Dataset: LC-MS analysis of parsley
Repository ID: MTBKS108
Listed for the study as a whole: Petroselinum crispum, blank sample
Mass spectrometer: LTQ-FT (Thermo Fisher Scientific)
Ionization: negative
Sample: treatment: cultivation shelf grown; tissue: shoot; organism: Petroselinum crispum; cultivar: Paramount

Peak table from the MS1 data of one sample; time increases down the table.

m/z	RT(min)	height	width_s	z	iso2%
697.2277	74.52	5.3e4	21	1	11
757.2454	74.63	1.2e4	25	-	-
330.9793	74.70	3.4e4	38	-	-
394.9758	74.70	2.0e4	38	-	-
903.4549	74.70	1.0e4	18	-	-
303.1992	74.96	2.1e4	31	1	-
905.2997	75.04	3.5e4	39	1	14
309.2068	75.14	1.4e5	26	1	-
639.2444	75.14	4.4e4	26	1	-
405.2673	75.14	1.5e4	257	1	-
962.2540	75.14	1.1e4	42	-	-
319.0819	75.14	9.9e3	21	-	-
641.3535	75.30	2.4e4	58	1	-
229.0869	75.30	2.0e4	25	-	-
687.3581	75.30	2.0e4	59	1	-
811.1948	75.39	1.1e4	19	-	-
790.2341	75.47	1.8e4	24	-	-
311.2228	75.55	1.9e4	44	-	-
447.2384	75.69	2.5e4	23	-	-
740.3701	75.77	2.1e4	22	1	-
309.2068	75.86	6.7e4	24	1	-
677.3746	75.86	6.0e4	22	1	-
713.3520	75.86	1.6e4	17	1	-
291.1965	75.86	1.2e4	25	-	-
987.5880	75.86	1.1e4	17	-	-
459.2594	75.92	2.0e4	20	1	-
529.3006	76.18	2.4e4	51	1	-
713.2589	76.26	1.2e5	23	1	12
727.2377	76.55	2.0e4	26	-	-
279.1601	76.71	1.5e4	23	-	-
562.3146	76.79	8.3e4	26	1	5
505.2796	76.93	1.6e5	34	1	6
568.2754	76.93	4.6e4	34	1	-
541.2570	76.93	1.5e4	34	1	36
518.2524	77.19	1.5e4	27	-	-
550.2853	77.37	2.5e4	22	1	-
487.2903	77.37	2.1e4	22	-	-
677.3742	77.37	2.1e4	23	-	-
523.2659	77.37	1.8e4	18	-	-
647.3272	77.80	3.6e4	26	1	-
356.1988	78.05	1.8e4	28	-	-
549.2355	78.05	1.1e4	25	-	-
502.2942	78.18	9.9e3	25	-	-
449.2311	78.32	1.0e4	41	-	-
953.5624	78.46	7.4e4	21	1	-
658.3576	78.46	1.1e4	25	-	-
279.2327	78.53	2.2e4	25	-	-
533.2957	78.59	2.8e4	25	1	-
433.2585	78.66	2.6e4	22	1	-
311.2225	78.74	1.2e5	22	1	-
438.2631	78.89	1.5e4	23	-	-
965.6076	78.89	1.3e4	19	-	-
653.3742	78.97	1.6e5	27	1	8
716.3693	78.97	5.2e4	23	1	-
689.3502	78.97	4.2e4	27	1	38
783.3391	78.97	1.4e4	23	1	-
845.4518	79.46	1.5e4	21	1	-
617.1649	79.65	1.5e4	38	1	-
634.1559	79.72	1.8e4	34	1	-
725.2237	79.78	1.2e4	20	-	-
544.2652	79.83	1.1e4	23	-	-
953.5631	79.89	1.2e5	19	1	14
658.3556	79.89	1.9e4	23	1	-
279.2329	79.89	1.7e4	23	-	-
560.2381	79.89	1.0e4	31	-	-
311.2225	80.27	7.8e4	29	1	-
631.3841	80.43	4.3e4	32	1	-
677.3899	80.43	3.6e4	32	1	-
576.3018	80.43	3.2e4	23	1	-
549.2822	80.43	2.5e4	23	1	34
513.3065	80.52	2.5e4	23	1	-
845.4536	80.52	1.3e4	21	1	-
531.3175	80.65	2.1e4	30	1	-
653.3744	80.78	5.2e4	25	1	9
727.3895	80.78	1.0e4	30	-	-
716.3698	80.85	1.7e4	21	1	-
689.3506	80.85	1.4e4	21	-	-
931.4886	81.18	1.6e4	17	1	-
725.3944	81.28	1.6e4	28	1	-
389.2731	81.34	1.1e4	35	-	-
421.2621	81.41	2.4e4	47	1	-
453.2717	81.41	1.7e4	35	1	-
407.2837	81.41	1.2e4	47	1	-
403.2516	81.47	1.8e4	61	1	-
357.2464	81.47	1.3e4	47	1	-
229.1807	81.47	1.2e4	35	-	-
239.0559	81.47	1.1e4	35	-	-
391.2884	81.54	1.2e4	43	1	-
559.3118	81.69	1.3e5	26	1	7
483.2023	81.84	1.5e4	24	-	-
931.4872	82.09	1.4e4	24	-	-
655.3695	82.16	5.1e4	21	1	-
677.3166	82.16	1.7e4	21	-	-
673.3791	82.30	1.6e4	22	-	-
403.1887	82.36	2.7e4	35	1	-
494.2388	82.42	5.6e4	30	1	-
370.2145	82.42	2.4e4	35	-	-
452.2777	82.42	1.3e4	26	-	-
371.2211	82.42	1.0e4	22	-	-
449.2537	82.47	4.5e4	30	1	-
885.4697	82.47	3.6e4	18	1	18
901.4476	82.47	2.8e4	34	1	34
467.2196	82.47	1.9e4	30	-	-
835.4403	82.47	1.1e4	22	-	-
962.2565	82.47	1.0e4	22	-	-
444.9720	82.53	5.8e4	44	1	-
562.9570	82.53	9.7e3	81	-	-
380.9760	82.59	7.1e4	44	1	-
593.2720	82.59	3.1e4	35	1	-
477.2501	82.59	1.1e4	22	-	-
950.5754	82.66	7.0e4	25	1	20
841.3237	82.73	1.1e4	22	-	-
504.3090	82.79	3.4e4	31	1	-
1083.6619	82.79	3.0e4	22	1	-
581.3199	82.79	1.4e4	31	-	-
533.1810	82.96	1.7e4	19	-	-
725.3955	82.96	1.1e4	36	-	-
535.3122	83.03	3.3e4	24	-	-
812.5419	83.11	1.6e4	29	1	-
746.5042	83.11	1.5e4	449	1	-
293.2120	83.29	1.3e5	28	1	-
494.2390	83.29	1.9e4	28	-	-
433.2498	83.29	1.6e4	28	-	-
275.2014	83.29	1.6e4	24	-	-
863.4955	83.29	1.1e4	23	-	-
713.3943	83.65	1.6e4	26	1	-
1031.5817	83.79	1.2e4	83	1	-
520.2675	83.87	7.3e4	37	1	4
526.3145	83.87	2.3e4	37	1	-
340.2042	83.87	1.5e4	32	-	-
487.2905	83.95	4.8e4	24	1	-
309.2068	83.95	3.5e4	28	1	-
441.2851	83.95	1.8e4	24	-	-
504.2810	83.95	1.4e4	24	-	-
477.2622	83.95	1.4e4	24	-	-
277.2171	83.95	1.3e4	24	-	-
741.4056	84.11	1.2e5	23	1	12
695.4008	84.11	2.3e4	23	-	-
758.3936	84.11	2.2e4	18	-	-
731.3739	84.11	1.8e4	18	-	-
1149.6861	84.11	1.5e4	17	-	-
536.2395	84.18	1.0e4	27	-	-
905.5623	84.25	1.1e5	22	1	14
634.3568	84.25	1.5e4	32	-	-
255.2328	84.25	1.1e4	27	-	-
971.6104	84.41	5.7e4	28	1	18
403.1887	84.49	1.4e4	47	-	-
887.4591	84.49	1.2e4	43	1	-
309.2068	84.57	1.9e4	26	-	-
887.4664	84.57	1.4e4	24	1	-
581.3205	84.64	2.2e4	36	1	-
554.3012	84.64	1.4e4	41	1	38
1083.6628	84.70	1.0e5	29	1	21
504.3089	84.70	6.3e4	36	1	-
940.5957	84.70	9.8e3	36	1	-
648.2924	84.76	1.4e4	36	1	-
632.3158	84.76	1.3e4	36	1	-
478.2937	85.01	1.8e4	27	1	-
277.1443	85.21	1.1e4	24	-	-
875.4627	85.27	5.3e4	28	1	16
773.4326	85.34	1.5e4	27	1	-
841.4944	85.41	6.7e4	26	1	13
551.2977	85.60	1.1e4	22	-	-
515.3231	85.60	1.1e4	26	-	-
578.3165	85.60	9.9e3	22	-	-
903.4943	85.71	1.0e4	32	1	-
887.4630	85.78	2.0e4	21	1	22
681.3838	85.84	2.7e4	21	1	-
655.3688	85.94	2.9e4	22	1	-
671.3620	85.94	2.6e4	26	1	-
875.4633	86.00	4.8e4	28	1	18
485.2752	86.14	1.1e5	23	1	6
739.5099	86.20	1.2e4	323	-	-
887.4611	86.45	1.2e4	25	1	-
625.3429	86.59	1.3e4	21	-	-
745.5001	86.67	3.5e4	1398	-	-
291.1963	86.67	1.8e4	24	-	-
478.2935	86.73	6.1e4	35	1	-
909.3546	86.73	3.1e4	22	1	24
457.2595	86.73	1.2e4	23	-	-
269.0808	86.73	9.8e3	23	-	-
674.4026	86.85	3.3e4	25	1	12
561.3276	86.85	3.0e4	25	1	-
738.5067	86.96	2.6e4	341	-	-
531.2591	87.31	2.0e4	20	1	-
943.4888	87.31	1.2e4	23	1	-
741.4051	87.49	1.8e4	23	1	-
739.3879	87.55	1.4e4	21	1	-
823.4603	87.84	1.3e4	20	-	-
521.2177	87.90	2.4e4	18	1	-
746.5042	88.00	1.5e4	695	-	-
243.1965	88.25	1.1e4	60	-	-
901.4789	88.46	1.7e4	29	1	17
743.4220	88.55	1.6e4	23	1	-
727.4101	88.55	1.3e4	25	1	-
675.3505	88.60	1.5e4	25	1	44
702.3703	88.67	1.2e4	29	1	-
671.3636	88.75	2.1e4	23	1	-
580.3249	88.83	2.8e4	28	1	-
499.2908	88.83	2.7e4	20	1	-
